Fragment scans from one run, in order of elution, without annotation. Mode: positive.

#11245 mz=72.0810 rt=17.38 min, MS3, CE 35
over 70%: m/z 50.9878

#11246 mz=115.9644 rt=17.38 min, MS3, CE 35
over 70%: m/z 50.1968; 51.3235; 62.6646; 64.2238; 66.6983; 68.1197; 68.4427; 69.5449; 70.7600; 71.8894; 72.5329; 72.9802; 74.8540; 87.0002; 90.7491; 93.0875; 94.5879; 96.1958; 97.8602; 97.8741; 101.8722; 109.7256

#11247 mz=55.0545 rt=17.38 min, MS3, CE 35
over 70%: m/z 51.0011

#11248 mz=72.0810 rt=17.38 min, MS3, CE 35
over 70%: m/z 72.0810
30 to 70%: m/z 57.0578
10 to 30%: m/z 55.0550

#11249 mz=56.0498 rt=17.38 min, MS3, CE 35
over 70%: m/z 56.0498

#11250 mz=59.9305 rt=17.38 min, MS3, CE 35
over 70%: m/z 52.2646; 54.9196; 55.3787; 55.3875

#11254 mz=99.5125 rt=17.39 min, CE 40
over 70%: m/z 57.0451
30 to 70%: m/z 57.4389

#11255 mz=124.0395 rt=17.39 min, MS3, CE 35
over 70%: m/z 124.0393
30 to 70%: m/z 78.0343; 80.0499
10 to 30%: m/z 83.0600; 96.0443
up to 10%: m/z 51.5005; 56.1996; 95.9746; 122.1697

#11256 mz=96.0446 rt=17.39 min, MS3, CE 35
over 70%: m/z 96.0445
10 to 30%: m/z 78.0345
up to 10%: m/z 68.0500; 68.7996

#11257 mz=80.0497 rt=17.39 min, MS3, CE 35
over 70%: m/z 80.0497
10 to 30%: m/z 53.0391
up to 10%: m/z 50.3697; 53.2640; 56.7147; 69.5923

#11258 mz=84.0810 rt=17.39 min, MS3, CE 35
over 70%: m/z 84.0810
30 to 70%: m/z 56.0496
up to 10%: m/z 54.7453; 55.0546; 74.8684; 82.0655

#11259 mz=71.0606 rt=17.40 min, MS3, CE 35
over 70%: m/z 71.0609
30 to 70%: m/z 56.0373

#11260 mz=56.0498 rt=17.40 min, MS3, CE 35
over 70%: m/z 50.2430; 52.3498; 54.1635

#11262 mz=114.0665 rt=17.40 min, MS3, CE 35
over 70%: m/z 62.2565; 63.0747; 64.9464; 65.0490; 66.6839; 72.5601; 74.3247; 81.9622; 83.5340; 98.1458; 100.3581; 110.3028
30 to 70%: m/z 52.9581; 53.8680; 58.7460; 61.7332; 67.8190; 78.4883; 81.0654; 99.5294; 104.1222; 108.1436

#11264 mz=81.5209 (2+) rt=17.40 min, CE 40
over 70%: m/z 56.9650
10 to 30%: m/z 76.5154; 79.0547; 85.5209; 88.0236
up to 10%: m/z 53.0389; 54.0341; 54.5028; 64.9847; 67.5104; 88.9678; 91.3264; 99.5317; 101.1772; 152.3124

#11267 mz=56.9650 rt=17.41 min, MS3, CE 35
over 70%: m/z 56.9653
10 to 30%: m/z 50.5288; 52.0036; 53.7976; 54.4246; 54.9197; 55.3000

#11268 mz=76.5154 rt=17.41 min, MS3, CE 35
over 70%: m/z 50.5324; 51.8126; 53.7805; 55.7047; 59.2613; 60.7365; 61.4006; 65.3949; 65.6032; 66.3517; 68.5456; 71.1708; 73.8144
30 to 70%: m/z 72.1802

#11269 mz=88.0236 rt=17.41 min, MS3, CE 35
over 70%: m/z 79.4881

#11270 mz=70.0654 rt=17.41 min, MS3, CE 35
over 70%: m/z 70.0654
up to 10%: m/z 50.1227; 51.2225; 53.3548; 55.0687; 55.2532; 56.6415; 57.0612; 59.3456; 60.1184; 60.7619; 62.4994; 64.3418; 67.9749

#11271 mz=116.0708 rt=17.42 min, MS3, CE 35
over 70%: m/z 55.2657; 55.7026; 56.2561; 57.2636; 66.9041; 66.9883; 68.2405; 68.3187; 70.7955; 71.7467; 73.7970; 74.8434; 78.2594; 81.9466; 87.6499; 90.8514; 91.3818; 93.3753; 103.1404

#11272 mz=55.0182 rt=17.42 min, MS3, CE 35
over 70%: m/z 52.6016

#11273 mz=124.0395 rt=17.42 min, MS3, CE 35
over 70%: m/z 124.0396
30 to 70%: m/z 78.0341; 80.0497
10 to 30%: m/z 83.0607; 96.0452

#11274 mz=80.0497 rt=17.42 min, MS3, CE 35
over 70%: m/z 80.0496
10 to 30%: m/z 53.0390

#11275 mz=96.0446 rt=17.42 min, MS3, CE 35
over 70%: m/z 96.0445
10 to 30%: m/z 68.0498; 78.0343
up to 10%: m/z 69.6280; 86.5989

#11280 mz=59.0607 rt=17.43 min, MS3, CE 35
over 70%: m/z 50.7372; 50.9268; 51.0386; 51.1810; 51.4943; 51.9825; 55.2381; 55.5363; 56.0500; 56.4768; 56.7147

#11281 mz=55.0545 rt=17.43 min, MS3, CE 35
over 70%: m/z 50.4933; 50.5166; 52.5932

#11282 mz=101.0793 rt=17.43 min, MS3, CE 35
over 70%: m/z 52.9790; 54.9196; 55.6107; 55.7026; 59.7307; 59.9151; 60.9609; 62.7348; 62.7868; 63.5435; 63.8467; 66.0888; 66.8794; 70.0291; 71.7869; 82.3848; 83.3403; 91.1105; 96.4614

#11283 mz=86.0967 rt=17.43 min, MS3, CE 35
over 70%: m/z 69.0503

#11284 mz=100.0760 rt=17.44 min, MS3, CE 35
over 70%: m/z 100.0760
30 to 70%: m/z 56.0498

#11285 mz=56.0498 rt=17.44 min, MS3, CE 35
over 70%: m/z 56.0498

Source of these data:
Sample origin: Homo sapiens
MS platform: Thermo Fusion Tribrid Orbitrap
Sample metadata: material: feces; extract: 80% methanol with 0.1% formic acid; treatment: defined diet; chromatography: Reversed phase; BEH C18 column (2.1 × 100 mm, 1.7 µm particle size; )
Data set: Global profiling for human feces
